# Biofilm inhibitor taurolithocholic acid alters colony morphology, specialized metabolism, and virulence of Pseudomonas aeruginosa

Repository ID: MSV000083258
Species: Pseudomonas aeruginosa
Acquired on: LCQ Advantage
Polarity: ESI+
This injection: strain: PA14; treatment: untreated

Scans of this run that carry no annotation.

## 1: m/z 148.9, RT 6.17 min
72.7 10
93.0 4
105.1 5
115.5 14
116.6 44
118.4 2
120.7 62
129.8 17
130.8 11
134.0 21
134.7 61
138.5 7
145.7 6
146.9 4
148.8 100

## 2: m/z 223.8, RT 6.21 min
114.0 16
130.8 12
138.7 8
175.0 12
176.6 30
177.6 87
179.1 4
180.6 3
188.8 5
191.6 100
194.6 8
195.4 35
205.5 16
206.7 16
209.1 26
223.9 46

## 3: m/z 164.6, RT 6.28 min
104.8 16
115.8 7
117.7 15
119.8 10
120.8 6
122.9 15
131.6 19
132.6 100
133.5 47
134.6 19
135.6 17
146.7 10
149.6 83
150.5 56
162.5 14
164.3 10
165.0 13

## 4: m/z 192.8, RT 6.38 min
117.0 13
130.8 12
132.8 5
145.6 41
146.8 20
147.8 12
148.7 100
156.9 6
159.6 15
160.7 5
161.7 7
162.7 7
164.8 38
174.5 20
175.4 22
177.4 17
178.3 4
192.8 15

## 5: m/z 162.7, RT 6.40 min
72.9 15
100.9 13
104.6 49
106.7 89
116.8 8
118.8 58
130.7 47
131.6 20
132.5 10
133.6 16
134.6 19
136.0 6
144.4 19
145.1 4
147.5 9
148.7 8
162.8 100

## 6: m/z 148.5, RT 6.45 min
101.9 14
104.9 21
114.4 11
116.5 94
117.3 21
120.8 6
126.6 6
129.7 3
130.9 13
134.4 100
138.9 10

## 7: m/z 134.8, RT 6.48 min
44.6 35
72.7 22
87.6 18
88.8 100
92.8 10
100.7 8
101.6 28
106.7 50
115.8 56
116.8 77
119.0 8
120.9 31
123.7 12

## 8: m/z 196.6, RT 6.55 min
56.7 4
70.7 2
108.8 3
122.7 5
149.8 4
151.0 4
160.7 9
162.3 2
163.7 100
164.7 5
178.6 4
181.5 18
182.6 4
196.7 11

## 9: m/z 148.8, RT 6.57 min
78.8 4
104.4 6
116.5 96
120.8 12
130.7 18
133.5 19
134.5 41
135.3 5
137.8 4
138.8 5
148.8 100

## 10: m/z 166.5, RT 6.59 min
104.7 100
110.7 9
119.2 24
120.0 26
121.2 11
122.7 46
134.6 53
138.9 5
147.9 41
148.8 98
151.4 40

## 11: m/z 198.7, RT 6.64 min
70.7 21
74.8 3
96.9 15
110.8 2
113.6 8
121.0 10
122.8 7
136.7 12
140.9 9
142.7 40
148.6 14
162.8 15
165.9 12
166.6 100
179.9 13
180.8 66
184.5 38

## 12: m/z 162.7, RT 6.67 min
80.8 10
86.2 12
88.7 7
104.0 8
104.9 21
106.6 100
111.8 5
118.7 70
121.0 7
124.6 21
129.5 10
130.6 48
131.8 48
134.9 42
144.9 32
148.5 27
162.9 63

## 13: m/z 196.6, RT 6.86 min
98.7 2
140.7 3
153.0 6
163.6 100
164.7 7
168.6 3
177.5 2
178.9 9
180.7 10
181.4 46
182.5 3
196.7 6

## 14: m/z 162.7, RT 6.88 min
88.7 10
100.7 5
104.9 35
106.7 100
118.7 62
129.8 11
130.7 60
131.5 8
133.6 9
134.7 26
136.5 16
144.9 11
147.7 4
148.7 29
162.8 75

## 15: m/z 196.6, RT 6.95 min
122.2 4
140.7 2
145.6 5
152.7 4
163.6 100
164.7 6
168.8 10
178.6 9
179.9 9
181.4 53

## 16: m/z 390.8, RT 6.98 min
148.9 100
166.7 64
250.8 2
260.3 13
270.0 17
278.7 73
389.2 12

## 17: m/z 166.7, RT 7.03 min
82.6 13
102.6 6
104.7 100
106.9 8
110.8 6
119.8 49
122.6 3
124.8 3
134.5 27
136.9 11
138.9 17
147.8 7
148.7 96
149.7 5
152.5 41
166.8 14

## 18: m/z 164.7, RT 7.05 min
87.6 12
99.7 9
104.8 15
107.5 12
117.8 11
118.8 10
120.6 24
121.9 10
123.0 7
131.6 57
132.7 100
135.9 10
136.8 40
145.6 16
146.8 32
149.5 72
150.5 93
162.0 6
164.7 53

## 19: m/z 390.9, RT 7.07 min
148.8 100
166.7 21
251.0 6
260.8 25
275.8 5
277.9 5
278.7 12
282.1 3
298.9 8
303.7 5
328.7 8
349.7 7
371.3 19
390.7 6

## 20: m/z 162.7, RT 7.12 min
56.8 14
87.6 13
88.7 45
89.7 8
104.9 14
106.6 74
115.7 17
116.9 8
118.6 100
120.9 10
129.6 8
130.5 13
131.6 13
134.7 11
144.7 55
145.4 5
148.3 30
152.3 7
162.9 49

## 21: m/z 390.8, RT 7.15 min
148.8 100
165.2 3
166.5 31
251.0 4
259.3 10
260.7 15
278.6 45
336.1 7
344.8 3
372.7 43
375.7 3
376.3 33

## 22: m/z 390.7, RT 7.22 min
112.7 7
148.9 85
166.5 54
259.8 2
260.7 12
278.7 100
298.5 7
318.2 5
328.3 8
346.6 5
366.6 8

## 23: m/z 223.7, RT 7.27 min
94.7 11
139.8 42
146.9 15
147.6 11
161.0 7
176.9 100
177.6 36
191.6 79
194.5 10
195.6 8
204.6 41
205.9 29
207.6 32
208.9 7
209.5 13
223.5 8

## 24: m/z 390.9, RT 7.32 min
112.4 8
121.1 11
148.9 55
166.7 91
210.5 11
259.6 18
260.4 17
278.6 100
279.8 6
297.7 9
298.6 31
359.0 5
373.0 4
380.9 13

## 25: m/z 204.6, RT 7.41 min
72.0 12
131.1 5
168.8 22
171.9 14
176.9 14
186.8 100
194.8 36
203.0 9

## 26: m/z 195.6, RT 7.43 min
88.1 5
88.8 4
112.6 4
134.9 10
158.4 5
159.8 3
162.6 40
163.6 100
165.2 8
168.0 4
176.8 19
177.9 3
178.5 9
179.7 11
181.1 50
181.8 5
183.9 6
186.0 21
194.0 4
195.7 15

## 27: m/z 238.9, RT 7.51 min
150.5 11
162.7 100
175.3 6
176.7 47
179.5 41
191.9 7
193.7 7
202.8 18
210.3 6
220.9 22
238.8 22

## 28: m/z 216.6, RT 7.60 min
110.8 16
132.7 15
142.9 5
157.1 40
170.0 25
183.7 15
185.8 10
196.8 8
198.7 100
201.1 15
201.9 4
202.6 13

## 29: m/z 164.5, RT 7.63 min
84.9 7
104.0 10
104.9 29
105.7 7
106.7 5
107.6 10
108.9 8
117.6 29
130.7 10
131.6 100
132.7 75
133.5 51
135.6 14
136.7 32
145.5 3
150.0 70
150.8 9
160.5 11
164.7 25

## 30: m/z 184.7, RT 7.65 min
82.8 19
92.7 6
96.5 11
106.9 12
110.8 11
120.7 31
124.6 11
134.8 10
152.3 37
155.6 13
156.8 13
166.7 100
182.3 5
184.8 72
